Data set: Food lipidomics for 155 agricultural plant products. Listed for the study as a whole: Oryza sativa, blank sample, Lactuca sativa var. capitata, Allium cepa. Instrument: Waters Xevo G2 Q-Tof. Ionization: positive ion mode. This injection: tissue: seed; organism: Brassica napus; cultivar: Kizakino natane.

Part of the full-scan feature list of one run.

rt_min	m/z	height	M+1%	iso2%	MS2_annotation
0.14	171.153	1.9e3	-	-
0.22	476.225	4.1e3	-	-
0.24	365.106	1.9e4	-	-
0.24	277.154	1.0e4	-	-
0.24	503.249	3.1e3	-	-
0.26	310.165	5.5e5	18	3	C16H24NO5 [M]+
0.26	130.161	1.9e4	10	-
0.26	309.157	1.4e4	-	-
0.26	251.092	1.4e4	-	-
0.26	280.155	7.3e3	-	-
0.26	458.217	6.6e3	-	-
0.26	151.098	6.3e3	-	-
0.26	195.123	6.3e3	-	-
0.26	506.240	5.2e3	-	-
0.26	497.243	3.5e3	-	-
0.26	208.135	3.1e3	-	-
0.26	369.119	2.3e3	-	-
0.26	171.150	2.1e3	-	-
0.26	153.092	2.0e3	-	-
0.26	225.114	1.9e3	-	-
0.29	172.135	1.9e4	-	-
0.29	364.954	1.7e4	-	-
0.29	130.034	5.8e3	-	-
0.29	183.103	5.6e3	-	-
0.29	211.134	4.9e3	-	-
0.29	193.145	2.9e3	-	-
0.29	135.103	2.1e3	-	-
0.32	232.982	5.8e3	-	-
0.32	155.108	5.1e3	-	-
0.32	146.062	3.9e3	-	-
0.32	192.052	3.6e3	-	-
0.32	200.167	3.1e3	-	-
0.32	251.187	3.0e3	-	-
0.32	235.931	2.9e3	-	-
0.32	234.979	2.9e3	-	-
0.32	278.957	2.5e3	-	-
0.34	207.160	2.5e3	-	-
0.36	265.202	7.4e3	-	-
0.38	226.182	2.5e3	-	-
0.43	226.179	2.2e3	-	-
0.45	228.197	5.1e3	16	-
0.45	149.025	3.6e3	-	-
0.45	244.207	2.1e3	-	-
0.46	177.056	1.0e4	15	-
0.46	223.099	3.2e3	-	-
0.47	188.960	2.0e3	-	-
0.53	144.983	1.0e4	-	-
0.54	146.982	5.4e3	-	-
0.57	170.129	2.1e3	-	-
0.67	473.263	2.6e3	-	-
0.67	415.211	2.3e4	29	-
0.67	432.238	1.1e4	25	-
0.76	473.268	2.2e3	-	-
0.81	170.131	2.0e3	-	-
0.84	190.960	1.9e3	-	-
0.88	171.150	2.2e3	-	-
0.89	170.131	2.1e3	14	-
1.07	265.216	2.6e3	-	-
1.18	190.958	1.9e3	-	-
1.21	170.129	2.4e3	-	-
1.26	200.201	3.1e4	13	-
1.30	267.172	3.1e3	14	-
1.31	190.958	2.0e3	-	-
1.32	205.087	3.8e3	18	-
1.32	279.159	1.1e4	15	-
1.34	149.024	8.5e3	-	-
1.34	205.086	4.0e3	-	-
1.44	277.216	6.0e3	-	-
1.49	279.233	2.2e3	-	-
1.62	277.216	2.1e3	-	-
1.62	295.226	5.2e3	-	-
1.67	520.339	8.1e3	31	-
1.67	403.229	2.0e3	19	-
1.69	171.150	2.5e3	-	-
1.75	297.243	1.2e4	-	-
1.77	279.232	4.9e3	18	-
1.77	298.245	2.6e3	-	-
1.81	188.959	2.4e3	-	-
1.83	146.981	2.4e3	-	-
1.84	504.323	1.6e4	33	-
1.85	487.296	2.1e3	38	-
1.86	228.232	2.5e3	-	-
1.89	496.339	3.0e3	27	8
1.89	172.134	2.3e3	-	-
1.90	147.932	3.0e3	-	-
1.91	190.958	2.2e3	-	-
2.01	522.355	1.9e4	27	-	LPC 18:1, C26H52NO7P [M+H]+
2.11	443.350	4.2e3	-	-
2.13	336.323	2.3e3	-	-
2.13	299.256	1.9e3	32	-
2.13	281.245	1.9e3	-	-
2.14	188.958	2.2e3	-	-
2.16	624.427	3.1e3	30	-
2.16	567.302	2.7e3	-	-
2.17	566.381	6.4e5	30	7
2.17	588.363	9.3e3	32	-
2.17	1131.755	5.8e3	-	-
2.19	383.315	2.0e3	22	-
2.20	352.321	3.0e3	-	-
2.28	171.148	2.5e3	-	-
2.30	188.957	2.2e3	-	-
2.33	372.309	5.1e3	-	-
2.33	263.236	2.0e3	26	-
2.33	355.282	4.3e3	25	-
2.33	377.265	3.3e3	19	-
2.34	170.129	3.0e3	-	-
2.40	391.285	2.0e3	-	-
2.41	256.264	8.4e3	16	-
2.44	296.259	2.0e3	-	-
2.49	354.337	2.9e3	-	-
2.56	354.336	2.5e3	-	-
2.58	228.196	1.9e3	-	-
2.62	391.279	1.8e3	-	-
2.63	190.958	2.1e3	-	-
2.67	357.300	1.0e4	24	-
2.67	379.281	7.0e3	24	-
2.67	374.325	4.4e3	-	-
2.67	339.290	2.7e3	-	-
2.67	170.129	2.5e3	-	-
2.73	171.150	2.1e3	-	-
2.75	298.274	2.1e3	19	-
2.75	229.197	2.7e3	-	-
2.77	228.197	1.5e4	-	-
2.77	173.133	3.4e3	-	-
2.77	444.380	2.8e3	-	-
2.77	209.154	1.9e3	-	-
2.77	226.182	1.8e3	-	-
2.79	384.345	2.1e3	-	-
2.84	338.342	2.1e3	24	-
2.90	188.959	2.7e3	-	-
2.91	171.150	1.9e3	-	-
2.92	228.196	1.2e4	14	-
2.92	244.191	4.1e3	-	-
2.93	284.295	9.6e3	19	-
3.05	413.340	3.5e4	33	5
3.07	190.959	2.2e3	-	-
3.08	149.932	2.9e3	-	-
3.18	422.325	2.2e3	-	-
3.18	798.561	4.4e3	-	-
3.20	279.159	8.3e3	-	-
3.20	413.265	5.4e3	29	-
3.20	799.580	3.2e3	35	-
3.21	391.283	1.2e5	28	5
3.21	578.439	6.3e3	37	-
3.21	583.396	5.2e3	33	9
3.21	449.334	4.5e3	20	7
3.21	167.035	4.0e3	-	-
3.21	261.151	2.6e3	19	-
3.21	429.238	2.3e3	-	-
3.21	381.352	1.9e3	41	-
3.22	149.024	1.1e4	-	-
3.26	371.315	9.5e3	25	-
3.26	372.316	2.1e3	-	-
3.34	429.373	2.6e3	40	-
3.35	580.453	1.1e4	35	7
3.35	585.410	7.2e3	32	-
3.36	383.363	4.4e3	-	-
3.36	750.506	2.4e3	-	-
3.39	800.575	4.6e3	41	-
3.40	405.298	2.2e3	-	-
3.44	338.341	6.7e4	25	-
3.48	599.425	8.2e3	31	4
3.50	594.469	2.8e4	36	-
3.50	397.381	1.1e4	31	-
3.53	419.313	5.4e4	29	-
3.54	477.367	2.2e3	-	-
3.54	450.355	2.0e3	-	-
3.56	752.518	4.2e3	39	-
3.57	441.296	2.8e3	-	-
3.57	568.426	2.0e3	-	-
3.59	421.321	3.2e3	-	-
3.63	399.345	1.4e4	31	5	C24H47O4+
3.63	416.373	3.5e3	28	4
3.65	557.452	5.3e3	-	-
3.65	778.535	4.8e3	-	-
3.65	833.513	2.6e3	-	-
3.68	850.535	5.9e3	-	-
3.68	433.329	4.3e3	30	-
3.69	876.550	2.1e4	43	13	PI 36:4, C45H79O13P [M+NH4]+
3.69	881.507	3.4e3	41	-
3.69	860.530	2.8e3	-	-
3.69	488.391	2.3e3	24	-
3.75	433.334	4.2e3	-	-
3.76	754.531	1.2e4	47	-
3.78	732.557	5.1e3	-	-
3.81	957.630	2.3e3	-	-
3.81	149.025	1.9e3	-	-
3.82	780.546	8.9e4	52	12	PC 36:5, C44H78NO8P [M+H]+
3.82	852.553	5.0e4	49	14	PI 34:2, C43H79O13P [M+NH4]+
3.82	835.527	1.5e4	-	-	C43H79O13P [M+H]+
3.82	857.506	5.8e3	41	-
3.82	575.501	5.2e3	45	-
3.82	742.531	2.7e3	45	-
3.82	837.545	2.4e3	-	-
3.85	429.371	8.4e3	-	-
3.85	594.503	3.8e3	-	-
3.87	559.471	1.6e4	-	-
3.87	731.540	2.0e3	-	-
3.90	878.569	3.7e4	50	-	PI 36:3, C45H81O13P [M+NH4]+
3.90	444.404	1.4e4	21	-
